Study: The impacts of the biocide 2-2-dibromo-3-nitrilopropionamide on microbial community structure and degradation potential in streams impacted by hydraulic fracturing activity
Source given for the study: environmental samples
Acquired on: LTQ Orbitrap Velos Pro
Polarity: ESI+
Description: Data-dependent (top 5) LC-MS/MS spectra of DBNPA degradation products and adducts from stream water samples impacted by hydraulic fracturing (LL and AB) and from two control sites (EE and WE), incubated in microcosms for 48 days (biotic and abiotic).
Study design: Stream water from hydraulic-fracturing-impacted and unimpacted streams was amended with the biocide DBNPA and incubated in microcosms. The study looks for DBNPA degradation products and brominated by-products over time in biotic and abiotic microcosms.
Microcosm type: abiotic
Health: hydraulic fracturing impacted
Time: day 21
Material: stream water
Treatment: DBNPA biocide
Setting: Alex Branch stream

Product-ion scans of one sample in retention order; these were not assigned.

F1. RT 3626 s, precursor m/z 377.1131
mz:321.0506 ab:11
mz:331.0714 ab:19
mz:349.0818 ab:100
mz:377.1132 ab:49

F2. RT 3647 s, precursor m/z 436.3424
mz:209.1649 ab:21
mz:210.1490 ab:19
mz:210.1683 ab:7
mz:211.1522 ab:5
mz:226.1915 ab:49
mz:227.1949 ab:20
mz:228.1593 ab:4
mz:326.2803 ab:3
mz:335.2439 ab:5
mz:336.2282 ab:100
mz:337.2316 ab:66
mz:417.3224 ab:26
mz:418.3258 ab:32
mz:436.3365 ab:11

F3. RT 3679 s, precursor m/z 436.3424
mz:209.1649 ab:25
mz:210.1489 ab:19
mz:210.1682 ab:8
mz:211.1522 ab:6
mz:226.1914 ab:54
mz:227.1948 ab:19
mz:228.1595 ab:4
mz:309.2533 ab:3
mz:326.2800 ab:3
mz:335.2441 ab:6
mz:336.2281 ab:100
mz:337.2316 ab:71
mz:417.3223 ab:30
mz:418.3258 ab:30
mz:436.3361 ab:11

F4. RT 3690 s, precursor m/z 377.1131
mz:321.0506 ab:12
mz:331.0712 ab:18
mz:349.0817 ab:100
mz:377.1131 ab:42

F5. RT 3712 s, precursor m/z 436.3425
mz:182.1541 ab:3
mz:209.1649 ab:25
mz:210.1489 ab:23
mz:210.1682 ab:11
mz:211.1521 ab:8
mz:226.1914 ab:61
mz:227.1948 ab:26
mz:228.1593 ab:5
mz:309.2537 ab:4
mz:326.2802 ab:4
mz:335.2443 ab:6
mz:336.2282 ab:100
mz:337.2315 ab:96
mz:417.3223 ab:28
mz:418.3258 ab:45
mz:436.3368 ab:10

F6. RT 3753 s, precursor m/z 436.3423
mz:209.1649 ab:24
mz:210.1490 ab:21
mz:210.1683 ab:7
mz:211.1523 ab:7
mz:226.1915 ab:56
mz:227.1949 ab:22
mz:228.1594 ab:4
mz:326.2806 ab:3
mz:335.2444 ab:5
mz:336.2282 ab:100
mz:337.2316 ab:76
mz:417.3224 ab:30
mz:418.3258 ab:34
mz:436.3365 ab:10

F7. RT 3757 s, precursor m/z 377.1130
mz:321.0506 ab:11
mz:331.0712 ab:19
mz:349.0818 ab:100
mz:377.1133 ab:42

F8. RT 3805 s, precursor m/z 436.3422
mz:209.1649 ab:22
mz:210.1489 ab:19
mz:210.1683 ab:6
mz:211.1523 ab:4
mz:226.1915 ab:52
mz:227.1949 ab:15
mz:228.1595 ab:4
mz:335.2440 ab:5
mz:336.2282 ab:100
mz:337.2315 ab:54
mz:417.3224 ab:30
mz:418.3258 ab:25
mz:436.3364 ab:9

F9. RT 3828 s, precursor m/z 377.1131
mz:321.0506 ab:11
mz:331.0713 ab:18
mz:349.0817 ab:100
mz:377.1132 ab:37

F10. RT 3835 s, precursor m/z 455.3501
mz:209.1649 ab:20
mz:210.1488 ab:4
mz:210.1683 ab:20
mz:211.1524 ab:4
mz:226.1915 ab:6
mz:227.1950 ab:6
mz:336.2283 ab:7
mz:337.2318 ab:18
mz:338.2342 ab:6
mz:418.3257 ab:5
mz:435.3332 ab:6
mz:436.3366 ab:86
mz:437.3394 ab:100
mz:455.3500 ab:26

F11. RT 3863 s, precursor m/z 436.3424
mz:209.1649 ab:24
mz:210.1489 ab:19
mz:210.1682 ab:8
mz:211.1522 ab:6
mz:226.1915 ab:52
mz:227.1948 ab:21
mz:228.1596 ab:4
mz:309.2535 ab:3
mz:326.2804 ab:3
mz:335.2441 ab:5
mz:336.2281 ab:100
mz:337.2316 ab:71
mz:417.3223 ab:32
mz:418.3258 ab:36
mz:436.3364 ab:11

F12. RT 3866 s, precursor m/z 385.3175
mz:117.9954 ab:3
mz:234.1778 ab:12
mz:334.7276 ab:28
mz:335.2285 ab:10
mz:350.0659 ab:9
mz:353.2071 ab:3
mz:357.0598 ab:5
mz:367.0920 ab:17
mz:368.0765 ab:100

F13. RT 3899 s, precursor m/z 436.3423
mz:209.1648 ab:27
mz:210.1490 ab:24
mz:210.1682 ab:11
mz:211.1522 ab:8
mz:226.1914 ab:56
mz:227.1948 ab:25
mz:228.1595 ab:4
mz:309.2534 ab:3
mz:326.2802 ab:3
mz:335.2446 ab:5
mz:336.2282 ab:100
mz:337.2315 ab:93
mz:417.3223 ab:27
mz:418.3258 ab:41
mz:436.3366 ab:8

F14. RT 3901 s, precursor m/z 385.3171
mz:234.1786 ab:7
mz:314.7117 ab:5
mz:334.7275 ab:30
mz:335.2291 ab:15
mz:350.0658 ab:10
mz:353.2070 ab:4
mz:367.0920 ab:16
mz:367.2954 ab:7
mz:368.0765 ab:100

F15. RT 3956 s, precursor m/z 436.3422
mz:209.1649 ab:24
mz:210.1489 ab:18
mz:210.1682 ab:6
mz:211.1522 ab:4
mz:226.1914 ab:49
mz:227.1949 ab:15
mz:228.1594 ab:5
mz:309.2537 ab:3
mz:335.2440 ab:5
mz:336.2281 ab:100
mz:337.2315 ab:54
mz:417.3223 ab:30
mz:418.3258 ab:23
mz:436.3366 ab:12

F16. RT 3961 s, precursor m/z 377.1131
mz:321.0507 ab:12
mz:331.0713 ab:19
mz:349.0818 ab:100
mz:377.1132 ab:39

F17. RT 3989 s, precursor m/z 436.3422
mz:209.1649 ab:21
mz:210.1489 ab:16
mz:210.1683 ab:6
mz:211.1522 ab:4
mz:226.1914 ab:46
mz:227.1948 ab:15
mz:228.1594 ab:4
mz:335.2442 ab:4
mz:336.2281 ab:100
mz:337.2315 ab:50
mz:417.3223 ab:30
mz:418.3256 ab:23
mz:436.3364 ab:12

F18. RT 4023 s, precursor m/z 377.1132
mz:321.0506 ab:12
mz:331.0713 ab:19
mz:349.0817 ab:100
mz:377.1131 ab:41

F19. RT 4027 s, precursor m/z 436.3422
mz:209.1649 ab:23
mz:210.1489 ab:19
mz:210.1682 ab:8
mz:211.1522 ab:6
mz:226.1914 ab:51
mz:227.1948 ab:20
mz:228.1595 ab:4
mz:326.2806 ab:3
mz:335.2442 ab:5
mz:336.2281 ab:100
mz:337.2316 ab:61
mz:417.3224 ab:30
mz:418.3257 ab:27
mz:436.3364 ab:8

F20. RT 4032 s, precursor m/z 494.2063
mz:393.0882 ab:11
mz:449.1000 ab:56
mz:449.1510 ab:100

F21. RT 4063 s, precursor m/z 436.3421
mz:209.1649 ab:23
mz:210.1489 ab:18
mz:210.1683 ab:7
mz:211.1523 ab:5
mz:226.1914 ab:50
mz:227.1949 ab:17
mz:228.1595 ab:4
mz:326.2803 ab:3
mz:335.2441 ab:5
mz:336.2281 ab:100
mz:337.2315 ab:59
mz:417.3223 ab:30
mz:418.3257 ab:27
mz:436.3363 ab:9

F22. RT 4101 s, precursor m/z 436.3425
mz:209.1649 ab:26
mz:210.1490 ab:20
mz:210.1682 ab:9
mz:211.1523 ab:7
mz:226.1915 ab:53
mz:227.1949 ab:23
mz:228.1593 ab:5
mz:309.2536 ab:3
mz:326.2797 ab:3
mz:335.2440 ab:4
mz:336.2282 ab:100
mz:337.2316 ab:79
mz:417.3223 ab:31
mz:418.3258 ab:36
mz:436.3362 ab:9

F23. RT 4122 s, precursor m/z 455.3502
mz:209.1650 ab:23
mz:210.1490 ab:5
mz:210.1683 ab:23
mz:211.1521 ab:5
mz:226.1915 ab:7
mz:227.1949 ab:7
mz:336.2283 ab:7
mz:337.2316 ab:18
mz:338.2346 ab:6
mz:418.3258 ab:6
mz:435.3329 ab:6
mz:436.3365 ab:98
mz:437.3393 ab:100
mz:455.3499 ab:29

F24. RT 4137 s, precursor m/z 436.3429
mz:209.1649 ab:22
mz:210.1489 ab:20
mz:210.1683 ab:7
mz:211.1521 ab:5
mz:226.1915 ab:55
mz:227.1948 ab:20
mz:228.1595 ab:4
mz:309.2537 ab:3
mz:326.2800 ab:4
mz:335.2443 ab:6
mz:336.2282 ab:100
mz:337.2316 ab:67
mz:417.3223 ab:31
mz:418.3257 ab:29

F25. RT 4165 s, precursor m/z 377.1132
mz:321.0507 ab:12
mz:331.0714 ab:19
mz:349.0818 ab:100
mz:377.1132 ab:46

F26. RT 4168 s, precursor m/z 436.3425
mz:209.1649 ab:25
mz:210.1489 ab:20
mz:210.1682 ab:10
mz:211.1523 ab:8
mz:226.1915 ab:58
mz:227.1949 ab:27
mz:228.1597 ab:4
mz:309.2531 ab:3
mz:326.2802 ab:4
mz:335.2442 ab:5
mz:336.2282 ab:100
mz:337.2316 ab:90
mz:417.3223 ab:28
mz:418.3257 ab:37
mz:436.3362 ab:9

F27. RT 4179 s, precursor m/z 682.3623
mz:435.3336 ab:3
mz:436.3369 ab:8
mz:437.3400 ab:9
mz:637.3062 ab:4
mz:645.4980 ab:3
mz:663.5080 ab:100
mz:664.5107 ab:15

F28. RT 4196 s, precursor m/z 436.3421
mz:209.1650 ab:19
mz:210.1490 ab:17
mz:210.1683 ab:6
mz:211.1522 ab:4
mz:226.1915 ab:49
mz:227.1948 ab:14
mz:228.1595 ab:3
mz:335.2442 ab:5
mz:336.2282 ab:100
mz:337.2316 ab:49
mz:417.3224 ab:29
mz:418.3257 ab:22
mz:436.3364 ab:13

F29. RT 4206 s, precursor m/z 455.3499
mz:209.1650 ab:26
mz:210.1490 ab:5
mz:210.1683 ab:25
mz:211.1522 ab:5
mz:226.1915 ab:7
mz:227.1949 ab:7
mz:336.2283 ab:6
mz:337.2316 ab:22
mz:338.2343 ab:7
mz:418.3259 ab:7
mz:435.3327 ab:4
mz:436.3365 ab:100
mz:437.3394 ab:83
mz:455.3499 ab:36

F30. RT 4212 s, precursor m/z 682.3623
mz:435.3333 ab:3
mz:436.3372 ab:8
mz:437.3404 ab:9
mz:637.3066 ab:14
mz:645.4980 ab:3
mz:663.5084 ab:100
mz:664.5112 ab:16

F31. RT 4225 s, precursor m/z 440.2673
mz:119.9489 ab:3
mz:193.0163 ab:17
mz:202.0495 ab:6
mz:211.0271 ab:19
mz:283.2653 ab:3
mz:364.0128 ab:3
mz:377.1994 ab:100
mz:395.0656 ab:15
mz:395.1242 ab:77
mz:395.2097 ab:37
mz:412.0919 ab:25
mz:413.0770 ab:64
mz:422.1135 ab:30
mz:422.3009 ab:4
mz:423.1185 ab:7
mz:423.1737 ab:8

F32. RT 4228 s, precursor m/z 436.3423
mz:209.1649 ab:25
mz:210.1490 ab:22
mz:210.1683 ab:10
mz:211.1523 ab:8
mz:226.1915 ab:57
mz:227.1949 ab:25
mz:228.1596 ab:4
mz:326.2796 ab:3
mz:335.2447 ab:4
mz:336.2282 ab:100
mz:337.2317 ab:85
mz:417.3224 ab:28
mz:418.3259 ab:36
mz:436.3366 ab:8

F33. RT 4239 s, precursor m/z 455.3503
mz:209.1649 ab:20
mz:210.1490 ab:4
mz:210.1683 ab:19
mz:226.1913 ab:6
mz:227.1948 ab:5
mz:336.2281 ab:6
mz:337.2318 ab:17
mz:338.2343 ab:5
mz:418.3257 ab:4
mz:435.3329 ab:5
mz:436.3365 ab:80
mz:437.3393 ab:100
mz:455.3498 ab:21

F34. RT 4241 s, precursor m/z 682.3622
mz:435.3341 ab:3
mz:436.3379 ab:8
mz:437.3409 ab:8
mz:637.3076 ab:27
mz:663.5092 ab:100
mz:664.5122 ab:16

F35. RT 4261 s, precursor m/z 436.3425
mz:209.1649 ab:23
mz:210.1489 ab:20
mz:210.1683 ab:11
mz:211.1524 ab:7
mz:226.1915 ab:54
mz:227.1949 ab:25
mz:228.1592 ab:4
mz:309.2534 ab:3
mz:326.2804 ab:4
mz:335.2439 ab:5
mz:336.2282 ab:100
mz:337.2317 ab:88
mz:417.3224 ab:26
mz:418.3258 ab:36
mz:436.3366 ab:9

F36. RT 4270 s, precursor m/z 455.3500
mz:209.1649 ab:22
mz:210.1489 ab:4
mz:210.1682 ab:21
mz:211.1521 ab:4
mz:226.1915 ab:6
mz:227.1949 ab:6
mz:336.2282 ab:6
mz:337.2316 ab:19
mz:338.2342 ab:5
mz:418.3255 ab:6
mz:419.3293 ab:3
mz:435.3330 ab:6
mz:436.3365 ab:88
mz:437.3394 ab:100
mz:455.3497 ab:23

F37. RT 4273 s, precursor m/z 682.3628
mz:435.3356 ab:4
mz:436.3388 ab:8
mz:437.3418 ab:9
mz:637.3090 ab:41
mz:645.5006 ab:3
mz:663.5108 ab:100
mz:664.5138 ab:16

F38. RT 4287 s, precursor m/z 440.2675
mz:120.9956 ab:5
mz:193.0167 ab:17
mz:202.0498 ab:5
mz:211.0272 ab:24
mz:377.1994 ab:100
mz:395.0657 ab:8
mz:395.1243 ab:33
mz:395.2096 ab:10
mz:412.0937 ab:17
mz:413.0768 ab:30
mz:422.1134 ab:15
mz:423.1153 ab:3
mz:423.1763 ab:3

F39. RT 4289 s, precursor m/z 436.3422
mz:209.1649 ab:21
mz:210.1490 ab:17
mz:210.1684 ab:6
mz:211.1523 ab:5
mz:226.1915 ab:50
mz:227.1949 ab:16
mz:228.1596 ab:4
mz:335.2441 ab:5
mz:336.2282 ab:100
mz:337.2317 ab:51
mz:417.3225 ab:31
mz:418.3259 ab:23
mz:436.3363 ab:9

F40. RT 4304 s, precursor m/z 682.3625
mz:435.3346 ab:3
mz:436.3382 ab:9
mz:437.3412 ab:10
mz:581.2455 ab:3
mz:637.3082 ab:82
mz:645.4989 ab:3
mz:663.5099 ab:100
mz:664.5125 ab:18

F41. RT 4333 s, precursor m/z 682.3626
mz:436.3368 ab:4
mz:437.3393 ab:6
mz:438.3439 ab:6
mz:582.2473 ab:4
mz:637.3055 ab:6
mz:638.3093 ab:100
mz:662.5045 ab:5
mz:664.5101 ab:98
mz:665.5129 ab:11

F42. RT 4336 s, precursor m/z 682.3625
mz:436.3387 ab:8
mz:437.3418 ab:8
mz:581.2460 ab:5
mz:637.3088 ab:100
mz:663.5107 ab:75
mz:664.5134 ab:15

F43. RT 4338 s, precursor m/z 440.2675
mz:120.9953 ab:5
mz:193.0166 ab:16
mz:202.0495 ab:5
mz:211.0271 ab:24
mz:377.1995 ab:100
mz:395.0664 ab:10
mz:395.1242 ab:27
mz:395.2093 ab:10
mz:412.0937 ab:23
mz:413.0768 ab:42
mz:422.1135 ab:22
mz:423.1159 ab:5

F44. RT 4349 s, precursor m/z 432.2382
mz:249.1122 ab:7
mz:267.1227 ab:100
mz:369.1697 ab:5
mz:387.1772 ab:38
mz:387.1964 ab:38

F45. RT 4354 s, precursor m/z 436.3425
mz:209.1649 ab:22
mz:210.1489 ab:19
mz:210.1682 ab:9
mz:211.1522 ab:6
mz:226.1915 ab:52
mz:227.1949 ab:21
mz:228.1596 ab:4
mz:326.2800 ab:4
mz:335.2443 ab:5
mz:336.2282 ab:100
mz:337.2317 ab:68
mz:417.3224 ab:29
mz:418.3258 ab:29
mz:436.3364 ab:12

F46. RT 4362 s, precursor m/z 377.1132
mz:321.0508 ab:11
mz:331.0714 ab:19
mz:349.0819 ab:100
mz:377.1133 ab:41

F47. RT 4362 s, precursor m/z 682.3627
mz:436.3372 ab:6
mz:437.3392 ab:7
mz:438.3419 ab:6
mz:582.2461 ab:5
mz:637.3055 ab:8
mz:638.3089 ab:100
mz:662.5018 ab:3
mz:664.5101 ab:95
mz:665.5125 ab:12

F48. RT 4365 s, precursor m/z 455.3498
mz:209.1650 ab:24
mz:210.1488 ab:5
mz:210.1683 ab:23
mz:211.1522 ab:6
mz:226.1915 ab:6
mz:227.1950 ab:6
mz:336.2282 ab:7
mz:337.2317 ab:20
mz:338.2344 ab:6
mz:418.3258 ab:6
mz:435.3327 ab:4
mz:436.3365 ab:100
mz:437.3393 ab:87
mz:455.3498 ab:30

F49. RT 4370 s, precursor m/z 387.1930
mz:331.1306 ab:18
mz:332.1339 ab:68
mz:337.2126 ab:5
mz:338.2159 ab:15
mz:355.2223 ab:10
mz:356.2262 ab:27
mz:369.2382 ab:38
mz:370.2420 ab:100

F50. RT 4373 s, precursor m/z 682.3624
mz:436.3370 ab:6
mz:437.3403 ab:6
mz:581.2435 ab:5
mz:637.3063 ab:100
mz:663.5080 ab:62
mz:664.5107 ab:12

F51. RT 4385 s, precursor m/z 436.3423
mz:112.9532 ab:3
mz:209.1647 ab:20
mz:210.1491 ab:11
mz:210.1681 ab:20
mz:211.1520 ab:12
mz:226.1915 ab:27
mz:227.1949 ab:39
mz:228.1984 ab:17
mz:312.2159 ab:3
mz:322.7874 ab:3
mz:327.2839 ab:7
mz:331.8185 ab:4
mz:336.2278 ab:21
mz:337.2316 ab:100
mz:338.2345 ab:80
mz:344.1052 ab:3
mz:356.8919 ab:5
mz:392.2863 ab:5
mz:392.3453 ab:21
mz:418.3253 ab:32
mz:419.3291 ab:46
mz:436.3371 ab:18

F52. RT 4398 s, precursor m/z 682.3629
mz:436.3375 ab:6
mz:437.3400 ab:7
mz:438.3438 ab:5
mz:582.2505 ab:4
mz:637.3063 ab:9
mz:638.3103 ab:94
mz:662.5046 ab:4
mz:664.5116 ab:100
mz:665.5156 ab:13

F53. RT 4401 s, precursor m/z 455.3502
mz:209.1649 ab:23
mz:210.1489 ab:5
mz:210.1683 ab:27
mz:211.1523 ab:5
mz:226.1915 ab:7
mz:227.1949 ab:8
mz:336.2284 ab:7
mz:337.2318 ab:22
mz:338.2345 ab:6
mz:418.3260 ab:6
mz:435.3326 ab:5
mz:436.3365 ab:100
mz:437.3394 ab:100
mz:455.3497 ab:32

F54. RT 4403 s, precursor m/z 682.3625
mz:436.3375 ab:4
mz:437.3405 ab:4
mz:581.2440 ab:6
mz:637.3071 ab:100
mz:663.5088 ab:41
mz:664.5117 ab:8

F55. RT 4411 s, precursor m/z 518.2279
mz:136.8455 ab:17
mz:172.1812 ab:18
mz:177.0680 ab:32
mz:195.8246 ab:15
mz:229.0889 ab:18
mz:233.0942 ab:100
mz:241.0394 ab:19
mz:269.0714 ab:26
mz:271.0974 ab:15
mz:280.2868 ab:15
mz:311.0817 ab:20
mz:391.2039 ab:15
mz:398.9107 ab:35
mz:412.9269 ab:33
mz:434.2758 ab:15
mz:439.1171 ab:64
mz:439.9351 ab:27
mz:473.0947 ab:29
mz:473.2169 ab:21
mz:473.8391 ab:26
mz:475.8161 ab:21
mz:482.7326 ab:16

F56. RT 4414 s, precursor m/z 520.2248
mz:233.0945 ab:13
mz:235.0909 ab:12
mz:252.7195 ab:5
mz:313.0804 ab:8
mz:356.9587 ab:7
mz:357.9070 ab:7
mz:398.9135 ab:8
mz:400.0382 ab:6
mz:400.9095 ab:16
mz:412.9279 ab:10
mz:413.9412 ab:6
mz:414.9242 ab:26
mz:419.2356 ab:31
mz:439.1169 ab:27
mz:439.9392 ab:9
mz:441.1046 ab:7
mz:441.9356 ab:14
mz:450.1156 ab:6
mz:450.6960 ab:6
mz:475.2985 ab:100
mz:477.8119 ab:18
mz:502.3274 ab:6

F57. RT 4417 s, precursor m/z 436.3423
mz:133.9254 ab:4
mz:209.1647 ab:15
mz:210.1491 ab:10
mz:210.1682 ab:19
mz:211.1522 ab:16
mz:226.1915 ab:29
mz:227.1948 ab:36
mz:228.1983 ab:13
mz:231.7413 ab:3
mz:301.9826 ab:4
mz:310.2557 ab:5
mz:327.2849 ab:5
mz:336.2287 ab:20
mz:337.2318 ab:96
mz:338.2344 ab:100
mz:392.2884 ab:6
mz:392.3449 ab:10
mz:418.3261 ab:19
mz:419.3288 ab:52
mz:426.1937 ab:4
mz:427.9367 ab:4
mz:436.3358 ab:18

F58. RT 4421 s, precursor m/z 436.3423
mz:209.1650 ab:25
mz:210.1490 ab:20
mz:210.1684 ab:12
mz:211.1524 ab:8
mz:226.1916 ab:57
mz:227.1949 ab:28
mz:228.1595 ab:4
mz:309.2534 ab:3
mz:326.2802 ab:4
mz:335.2447 ab:5
mz:336.2283 ab:100
mz:337.2318 ab:100
mz:391.3420 ab:3
mz:417.3226 ab:29
mz:418.3260 ab:42
mz:436.3362 ab:9

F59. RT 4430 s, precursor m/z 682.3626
mz:436.3357 ab:7
mz:437.3401 ab:9
mz:438.3431 ab:6
mz:582.2487 ab:3
mz:637.3065 ab:8
mz:638.3092 ab:100
mz:646.5015 ab:3
mz:662.5054 ab:5
mz:664.5105 ab:98
mz:665.5134 ab:13

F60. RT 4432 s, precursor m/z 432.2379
mz:202.0914 ab:4
mz:212.0542 ab:4
mz:218.9362 ab:3
mz:229.9168 ab:5
mz:267.1228 ab:75
mz:268.1262 ab:93
mz:276.7141 ab:5
mz:320.9178 ab:5
mz:370.1733 ab:11
mz:387.1769 ab:13
mz:387.1965 ab:14
mz:388.1809 ab:100
mz:388.2000 ab:96
mz:394.0257 ab:4
mz:403.9899 ab:4
mz:416.3102 ab:8

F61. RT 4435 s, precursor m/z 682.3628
mz:436.3388 ab:4
mz:437.3417 ab:4
mz:581.2459 ab:6
mz:637.3087 ab:100
mz:663.5106 ab:42
mz:664.5132 ab:9

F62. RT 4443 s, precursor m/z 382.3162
mz:103.0753 ab:100
mz:109.9987 ab:4
mz:124.0996 ab:4
mz:136.1162 ab:4
mz:147.8437 ab:4
mz:175.1331 ab:33
mz:197.1952 ab:5
mz:245.9825 ab:4
mz:246.7608 ab:4
mz:270.0146 ab:5
mz:275.8527 ab:4
mz:287.8792 ab:4
mz:303.3510 ab:4
mz:337.1787 ab:5
mz:337.2226 ab:6
mz:337.2588 ab:9
mz:350.0663 ab:52
mz:364.0812 ab:23
mz:377.7832 ab:4

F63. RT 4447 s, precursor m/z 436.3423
mz:209.1646 ab:20
mz:210.1488 ab:10
mz:210.1679 ab:15
mz:211.1525 ab:15
mz:226.1916 ab:32
mz:227.1949 ab:41
mz:228.1985 ab:13
mz:266.2202 ab:5
mz:317.0035 ab:5
mz:322.1545 ab:5
mz:336.2284 ab:17
mz:337.2317 ab:100
mz:338.2346 ab:100
mz:359.7568 ab:6
mz:372.8867 ab:5
mz:392.2880 ab:21
mz:392.3460 ab:11
mz:410.0779 ab:10
mz:410.2889 ab:6
mz:418.3269 ab:21
mz:419.3292 ab:51
mz:436.3369 ab:23
